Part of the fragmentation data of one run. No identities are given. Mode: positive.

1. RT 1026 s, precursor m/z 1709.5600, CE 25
x=577.5211 y=9999, x=603.5370 y=4216, x=551.5056 y=2452, x=578.5246 y=1391, x=604.5408 y=681, x=265.2536 y=585, x=95.0864 y=478

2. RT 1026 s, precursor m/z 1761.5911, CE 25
x=603.5369 y=9999, x=577.5212 y=5390, x=604.5404 y=1374, x=605.5532 y=1138, x=629.5532 y=956, x=601.5220 y=829, x=265.2537 y=774, x=575.5056 y=734, x=578.5248 y=734, x=95.0864 y=539, x=81.0708 y=422

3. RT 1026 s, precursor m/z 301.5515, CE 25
x=258.0659 y=9999, x=84.0330 y=8859, x=295.1411 y=8442

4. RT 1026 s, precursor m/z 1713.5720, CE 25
x=578.5246 y=9999, x=577.5211 y=7192, x=579.5284 y=5790, x=604.5406 y=4751, x=603.5369 y=3298, x=605.5449 y=3051, x=552.5090 y=2861, x=551.5055 y=2199, x=580.5336 y=1578, x=553.5124 y=1468, x=606.5511 y=1000, x=95.0864 y=937, x=265.2535 y=755, x=81.0708 y=704, x=83.0865 y=581, x=109.1020 y=579, x=239.2381 y=488, x=576.5096 y=456, x=97.1021 y=441

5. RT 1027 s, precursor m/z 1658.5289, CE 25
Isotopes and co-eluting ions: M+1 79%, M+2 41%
x=551.5055 y=9999, x=577.5212 y=7016, x=552.5087 y=1698, x=578.5247 y=1254, x=239.2379 y=636, x=95.0864 y=460

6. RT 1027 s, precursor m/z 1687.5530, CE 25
x=578.5246 y=9999, x=552.5089 y=8412, x=577.5208 y=7060, x=579.5289 y=6474, x=551.5055 y=6225, x=604.5407 y=5497, x=553.5121 y=4438, x=605.5444 y=3613, x=603.5375 y=3442, x=580.5352 y=2290, x=95.0864 y=1121, x=554.5150 y=1027, x=606.5485 y=995, x=576.5099 y=962, x=239.2379 y=948, x=81.0708 y=897, x=83.0865 y=814, x=109.1020 y=802, x=265.2535 y=754, x=581.5436 y=647, x=575.5063 y=618, x=97.1021 y=573

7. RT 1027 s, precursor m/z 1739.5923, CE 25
x=578.5244 y=9999, x=577.5204 y=7675, x=604.5405 y=7089, x=579.5289 y=6078, x=603.5368 y=4892, x=605.5444 y=4445, x=580.5355 y=2127, x=606.5500 y=1341, x=576.5090 y=1340, x=95.0864 y=1184, x=575.5058 y=1003, x=265.2535 y=957, x=81.0708 y=901, x=109.1020 y=814, x=83.0864 y=706, x=97.1021 y=624, x=581.5434 y=581, x=266.2569 y=525, x=121.1020 y=471, x=239.2380 y=470, x=135.1176 y=452, x=123.1176 y=447

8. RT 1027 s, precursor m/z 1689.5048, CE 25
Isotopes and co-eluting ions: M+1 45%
x=881.7589 y=9999, x=829.7285 y=3801, x=882.7626 y=2469, x=855.7448 y=1301, x=830.7321 y=865, x=599.5038 y=767, x=573.4875 y=568, x=625.5196 y=558, x=577.5212 y=478, x=551.5056 y=427, x=97.9712 y=414

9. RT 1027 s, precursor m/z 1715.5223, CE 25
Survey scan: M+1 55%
x=881.7592 y=9999, x=907.7751 y=7431, x=855.7441 y=6435, x=882.7629 y=2768, x=908.7788 y=2047, x=829.7286 y=1650, x=856.7476 y=1597, x=599.5036 y=1246, x=625.5195 y=928, x=577.5211 y=821, x=603.5370 y=505, x=573.4873 y=457, x=830.7334 y=423, x=551.5057 y=402

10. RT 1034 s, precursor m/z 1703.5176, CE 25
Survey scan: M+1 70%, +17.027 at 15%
x=895.7756 y=9999, x=881.7595 y=7485, x=829.7295 y=3674, x=869.7603 y=2861, x=843.7446 y=2839, x=855.7451 y=2707, x=896.7791 y=2013, x=882.7631 y=1553, x=599.5043 y=941, x=613.5187 y=691, x=625.5201 y=655, x=830.7291 y=609, x=844.7488 y=608, x=870.7657 y=578, x=577.5216 y=562, x=573.4868 y=560, x=856.7438 y=543, x=551.5068 y=542, x=880.7476 y=425

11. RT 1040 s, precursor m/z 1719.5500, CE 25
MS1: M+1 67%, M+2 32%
x=883.7745 y=9999, x=857.7590 y=6147, x=884.7779 y=1929, x=858.7632 y=1158, x=601.5190 y=931, x=579.5361 y=746, x=627.5351 y=537, x=599.5037 y=445

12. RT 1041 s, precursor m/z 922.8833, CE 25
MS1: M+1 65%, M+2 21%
x=88.1129 y=9999

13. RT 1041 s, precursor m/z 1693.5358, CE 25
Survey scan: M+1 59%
x=857.7585 y=9999, x=858.7619 y=2428, x=601.5187 y=967, x=579.5367 y=749, x=573.4868 y=548, x=551.5050 y=402

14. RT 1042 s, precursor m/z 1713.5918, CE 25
x=579.5364 y=9999, x=605.5525 y=4726, x=577.5211 y=4318, x=551.5052 y=3313, x=580.5402 y=978, x=95.0864 y=590, x=239.2379 y=464, x=606.5560 y=464, x=578.5247 y=406, x=109.1019 y=405

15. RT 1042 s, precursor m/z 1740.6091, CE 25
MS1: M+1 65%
x=605.5526 y=9999, x=579.5366 y=9716, x=577.5211 y=5746, x=603.5372 y=4821, x=551.5053 y=2832, x=631.5687 y=1961, x=607.5681 y=1673, x=606.5568 y=1087, x=580.5405 y=1076, x=95.0864 y=1002, x=575.5051 y=884, x=109.1020 y=667, x=578.5251 y=652, x=81.0708 y=621, x=265.2536 y=616, x=604.5400 y=607, x=83.0864 y=554, x=239.2380 y=550, x=97.1020 y=542, x=123.1175 y=429

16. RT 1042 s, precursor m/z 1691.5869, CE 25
x=580.5398 y=9999, x=579.5367 y=6572, x=581.5427 y=5746, x=552.5085 y=5532, x=551.5054 y=3886, x=553.5117 y=2824, x=582.5460 y=1218, x=95.0864 y=857, x=239.2378 y=735, x=554.5148 y=619, x=109.1019 y=561, x=83.0864 y=514, x=81.0708 y=507, x=85.1021 y=484, x=97.1020 y=430

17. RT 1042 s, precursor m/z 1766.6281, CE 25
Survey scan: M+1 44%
x=605.5528 y=9999, x=579.5369 y=7612, x=603.5372 y=7387, x=631.5686 y=6225, x=577.5213 y=5580, x=633.5845 y=2649, x=607.5683 y=2457, x=601.5215 y=2286, x=575.5053 y=1777, x=551.5054 y=1755, x=606.5560 y=1689, x=95.0864 y=1499, x=580.5404 y=1302, x=604.5403 y=1211, x=81.0708 y=1124, x=109.1020 y=1064, x=632.5714 y=1010, x=265.2536 y=928, x=83.0864 y=889, x=578.5240 y=881, x=97.1021 y=854, x=629.5535 y=754

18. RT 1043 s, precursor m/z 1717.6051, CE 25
x=580.5395 y=9999, x=579.5344 y=8910, x=581.5430 y=4980, x=606.5560 y=4265, x=578.5245 y=3755, x=552.5087 y=3037, x=607.5599 y=2876, x=605.5529 y=2651, x=577.5213 y=2649, x=551.5054 y=2334, x=553.5119 y=1468, x=582.5466 y=1048, x=95.0864 y=925, x=608.5637 y=814, x=881.7585 y=715, x=109.1020 y=651, x=81.0708 y=623, x=239.2377 y=583, x=83.0864 y=561, x=97.1020 y=538, x=85.1020 y=493, x=123.1175 y=411

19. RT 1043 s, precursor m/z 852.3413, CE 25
x=579.5316 y=9999, x=551.4997 y=8676, x=230.0632 y=4917, x=83.0282 y=3996

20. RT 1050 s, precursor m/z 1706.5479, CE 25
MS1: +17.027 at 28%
x=871.7758 y=9999, x=857.7599 y=9931, x=872.7784 y=2309, x=858.7634 y=1918, x=601.5191 y=1202, x=579.5367 y=776, x=856.7487 y=547, x=573.4876 y=458, x=615.5359 y=456, x=587.5021 y=436

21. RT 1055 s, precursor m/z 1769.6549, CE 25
x=605.5531 y=9999, x=607.5682 y=9901, x=579.5370 y=8500, x=633.5848 y=1124, x=577.5219 y=956, x=95.0865 y=731, x=606.5569 y=730, x=608.5719 y=662, x=580.5406 y=579, x=109.1020 y=547, x=267.2693 y=543, x=81.0708 y=532, x=97.1021 y=511, x=83.0865 y=431, x=85.1021 y=419

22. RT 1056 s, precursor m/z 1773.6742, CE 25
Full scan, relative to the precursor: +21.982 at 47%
x=607.5646 y=9999, x=608.5712 y=9218, x=606.5566 y=8212, x=580.5406 y=6977, x=605.5535 y=5527, x=579.5367 y=5375, x=609.5753 y=4514, x=581.5436 y=3610, x=95.0865 y=1268, x=610.5781 y=983, x=81.0709 y=903, x=97.1021 y=853, x=109.1021 y=843, x=634.5877 y=800, x=582.5470 y=756, x=578.5253 y=744, x=83.0865 y=734, x=85.1021 y=655, x=267.2694 y=638, x=633.5840 y=605, x=123.1176 y=541, x=577.5215 y=504

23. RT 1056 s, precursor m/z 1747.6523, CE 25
x=580.5402 y=9999, x=579.5371 y=7011, x=608.5716 y=5634, x=581.5428 y=5375, x=607.5682 y=3659, x=609.5747 y=3257, x=582.5462 y=1153, x=95.0864 y=851, x=610.5779 y=771, x=109.1020 y=580, x=81.0708 y=556, x=97.1021 y=528, x=85.1021 y=526, x=267.2692 y=496, x=83.0865 y=465

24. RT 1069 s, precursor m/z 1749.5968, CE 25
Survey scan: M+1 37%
x=913.8225 y=9999, x=857.7591 y=9257, x=914.8271 y=1871, x=629.5516 y=1236, x=856.7482 y=1185, x=858.7628 y=936, x=607.5682 y=845, x=601.5188 y=838, x=855.7431 y=594, x=885.7915 y=578, x=579.5367 y=558, x=915.8278 y=534, x=573.4884 y=438

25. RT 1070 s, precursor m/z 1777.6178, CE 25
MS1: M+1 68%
x=885.7897 y=9999, x=913.8225 y=9799, x=914.8258 y=2910, x=884.7797 y=2292, x=629.5513 y=1617, x=886.7936 y=1366, x=883.7766 y=1304, x=607.5684 y=1101, x=915.8300 y=950, x=601.5174 y=759, x=579.5359 y=548

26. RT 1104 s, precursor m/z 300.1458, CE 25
x=300.1454 y=9999, x=89.0606 y=166, x=75.0344 y=126, x=133.0864 y=115, x=177.1135 y=114, x=75.0381 y=89, x=246.2305 y=87, x=265.1795 y=77, x=121.1007 y=69, x=170.8760 y=68, x=161.0728 y=63, x=203.1717 y=62

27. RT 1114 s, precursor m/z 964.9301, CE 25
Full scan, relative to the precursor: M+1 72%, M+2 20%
x=102.1286 y=9999

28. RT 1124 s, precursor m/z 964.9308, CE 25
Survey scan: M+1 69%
x=102.1286 y=9999, x=85.1020 y=423

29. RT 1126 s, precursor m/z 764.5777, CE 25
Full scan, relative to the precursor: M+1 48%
x=102.1286 y=9999

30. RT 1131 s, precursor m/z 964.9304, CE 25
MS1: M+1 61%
x=102.1286 y=9999, x=85.1022 y=490

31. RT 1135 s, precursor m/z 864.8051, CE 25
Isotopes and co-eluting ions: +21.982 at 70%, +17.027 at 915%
x=591.5376 y=9999, x=565.5211 y=7616, x=577.5214 y=6957, x=563.5057 y=2115, x=579.5366 y=1621, x=95.0864 y=1429, x=109.1021 y=1069, x=83.0864 y=967, x=81.0709 y=939, x=605.5549 y=784, x=97.1021 y=724, x=551.5071 y=664, x=265.2537 y=653, x=123.1175 y=648, x=85.1020 y=647, x=239.2373 y=608, x=253.2539 y=442, x=111.1176 y=402

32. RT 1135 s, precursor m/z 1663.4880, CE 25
x=855.7444 y=9999, x=829.7292 y=5659, x=856.7475 y=1805, x=551.5057 y=1413, x=552.5095 y=1208, x=573.4886 y=1018, x=830.7310 y=1011, x=599.5038 y=771, x=580.5403 y=553, x=577.5225 y=486, x=553.5125 y=453, x=579.5353 y=437

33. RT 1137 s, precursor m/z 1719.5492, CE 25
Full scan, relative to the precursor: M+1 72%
x=883.7753 y=9999, x=857.7598 y=6000, x=884.7787 y=2049, x=858.7635 y=1171, x=601.5194 y=892, x=579.5372 y=746, x=627.5353 y=504, x=599.5041 y=431

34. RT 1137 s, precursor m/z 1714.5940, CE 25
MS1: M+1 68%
x=579.5370 y=9999, x=605.5535 y=4802, x=577.5216 y=4221, x=551.5056 y=3159, x=580.5409 y=940, x=95.0865 y=476, x=606.5568 y=471, x=239.2384 y=471, x=578.5256 y=452

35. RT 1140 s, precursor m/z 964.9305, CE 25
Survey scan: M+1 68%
x=102.1286 y=9999, x=85.1021 y=475

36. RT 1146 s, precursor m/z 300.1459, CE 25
x=300.1456 y=9999, x=89.0604 y=193, x=283.1763 y=159, x=75.0340 y=137, x=75.0386 y=130, x=246.2313 y=109, x=264.2434 y=90, x=97.1024 y=88, x=80.9488 y=87, x=133.0865 y=81, x=83.0861 y=74

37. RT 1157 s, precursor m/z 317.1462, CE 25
x=102.1286 y=9999, x=88.1129 y=1525

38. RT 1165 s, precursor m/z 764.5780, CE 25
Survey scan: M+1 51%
x=102.1286 y=9999

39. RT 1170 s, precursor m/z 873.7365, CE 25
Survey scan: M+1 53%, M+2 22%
x=575.5005 y=9999, x=600.5098 y=6402, x=599.5073 y=5963, x=576.5041 y=5899, x=813.5364 y=4359, x=574.4879 y=4100, x=109.1027 y=3715, x=95.0864 y=3458, x=187.9201 y=3338, x=275.0536 y=3224, x=179.0983 y=3194, x=76.1001 y=3183, x=475.8441 y=3163, x=601.5107 y=2994, x=524.7662 y=2946

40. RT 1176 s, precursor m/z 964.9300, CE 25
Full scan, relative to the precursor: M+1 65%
x=102.1286 y=9999, x=85.1020 y=483

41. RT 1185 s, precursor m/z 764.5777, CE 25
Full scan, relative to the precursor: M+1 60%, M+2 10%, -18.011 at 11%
x=102.1286 y=9999

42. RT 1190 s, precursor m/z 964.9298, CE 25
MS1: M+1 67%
x=102.1286 y=9999, x=85.1020 y=421, x=103.1318 y=400

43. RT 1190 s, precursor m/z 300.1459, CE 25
x=300.1455 y=9999, x=133.0864 y=197, x=75.0339 y=140, x=89.0607 y=132, x=106.0660 y=101, x=75.0382 y=84, x=95.0859 y=81, x=204.0601 y=65

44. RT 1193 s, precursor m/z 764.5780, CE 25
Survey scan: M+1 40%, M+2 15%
x=102.1286 y=9999

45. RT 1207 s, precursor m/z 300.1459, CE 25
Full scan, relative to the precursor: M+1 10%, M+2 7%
x=300.1454 y=9999, x=89.0607 y=182, x=133.0867 y=151, x=80.9489 y=147, x=283.1750 y=118, x=75.0344 y=109, x=81.0703 y=95, x=265.1826 y=94, x=116.8617 y=90, x=109.1022 y=89, x=83.0543 y=84

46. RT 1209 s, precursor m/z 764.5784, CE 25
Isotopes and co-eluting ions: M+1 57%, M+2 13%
x=102.1286 y=9999

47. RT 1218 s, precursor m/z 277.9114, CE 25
x=90.9777 y=9999

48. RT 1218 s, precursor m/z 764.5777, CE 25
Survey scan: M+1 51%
x=102.1287 y=9999

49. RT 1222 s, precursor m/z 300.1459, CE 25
x=300.1456 y=9999, x=80.9486 y=151, x=246.2310 y=151, x=133.0871 y=141, x=89.0605 y=125, x=228.8695 y=106, x=75.0341 y=99, x=257.0065 y=83, x=265.1826 y=78, x=282.1352 y=77

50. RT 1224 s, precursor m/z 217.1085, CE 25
x=80.9488 y=9999, x=217.1066 y=7363, x=155.0709 y=4343, x=173.0815 y=3969, x=90.9776 y=3442, x=111.0449 y=1959, x=143.0710 y=1191, x=129.0552 y=831, x=199.0970 y=442

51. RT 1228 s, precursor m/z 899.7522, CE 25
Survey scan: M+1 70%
x=899.7597 y=9999, x=226.9511 y=1378, x=90.9778 y=1130, x=569.9641 y=671, x=202.1712 y=652

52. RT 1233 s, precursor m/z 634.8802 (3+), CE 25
x=226.9524 y=9999, x=362.9273 y=2383, x=158.9650 y=1265, x=430.9160 y=765, x=294.9400 y=567, x=90.9777 y=554, x=362.8684 y=430

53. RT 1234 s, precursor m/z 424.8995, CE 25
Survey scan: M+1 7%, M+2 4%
x=220.9355 y=9999, x=288.9229 y=6454, x=90.9776 y=5346, x=239.1500 y=532, x=133.0865 y=437, x=89.0609 y=430

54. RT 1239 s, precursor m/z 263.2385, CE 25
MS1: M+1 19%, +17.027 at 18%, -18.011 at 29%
x=263.2374 y=9999, x=245.2276 y=6474, x=95.0863 y=2440, x=81.0708 y=2058, x=123.1173 y=1784, x=109.1017 y=1764, x=133.1017 y=1405, x=147.1171 y=1405, x=121.1018 y=1334, x=161.1333 y=1241, x=107.0861 y=1191, x=135.1173 y=1177, x=149.1333 y=1159, x=80.9486 y=1003, x=119.0860 y=827, x=163.1488 y=805, x=175.1488 y=773, x=93.0706 y=688, x=137.1320 y=659, x=189.1647 y=622, x=164.9218 y=611, x=90.9774 y=585

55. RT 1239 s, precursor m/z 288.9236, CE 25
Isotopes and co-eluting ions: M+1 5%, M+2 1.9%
x=90.9776 y=9999, x=220.9356 y=4892

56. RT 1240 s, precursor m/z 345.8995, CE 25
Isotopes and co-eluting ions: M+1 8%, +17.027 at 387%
x=90.9776 y=9999, x=277.9100 y=962, x=158.9651 y=421

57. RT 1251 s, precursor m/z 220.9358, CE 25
x=90.9775 y=9999

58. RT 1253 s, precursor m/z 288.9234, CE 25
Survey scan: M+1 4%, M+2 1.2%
x=90.9776 y=9999, x=220.9355 y=4975

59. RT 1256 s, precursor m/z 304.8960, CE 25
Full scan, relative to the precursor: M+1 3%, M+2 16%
x=90.9776 y=9999, x=236.9101 y=764

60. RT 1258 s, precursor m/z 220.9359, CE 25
x=90.9776 y=9999

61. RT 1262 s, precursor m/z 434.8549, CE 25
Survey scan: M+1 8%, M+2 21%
x=220.9355 y=9999, x=90.9776 y=5878, x=288.9241 y=4702, x=228.0052 y=1787, x=298.8747 y=943, x=422.4465 y=699

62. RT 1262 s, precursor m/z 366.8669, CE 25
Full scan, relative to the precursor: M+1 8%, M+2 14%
x=90.9775 y=9999, x=220.9344 y=3005, x=144.8779 y=773, x=261.0883 y=652

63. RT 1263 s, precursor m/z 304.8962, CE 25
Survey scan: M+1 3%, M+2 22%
x=90.9776 y=9999, x=236.9083 y=1022

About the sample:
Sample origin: Mus musculus
Instrument: Thermo Q Exactive Plus Orbitrap
This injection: material: liver; treatment: high-fat diet; method: positive mode, reversed phase C18; genotype: wild type; time: 16 weeks; chromatography: Reversed phase; ACQUITY UPLC CSH C18 (100 x 2.1mm,1.7um)
Dataset: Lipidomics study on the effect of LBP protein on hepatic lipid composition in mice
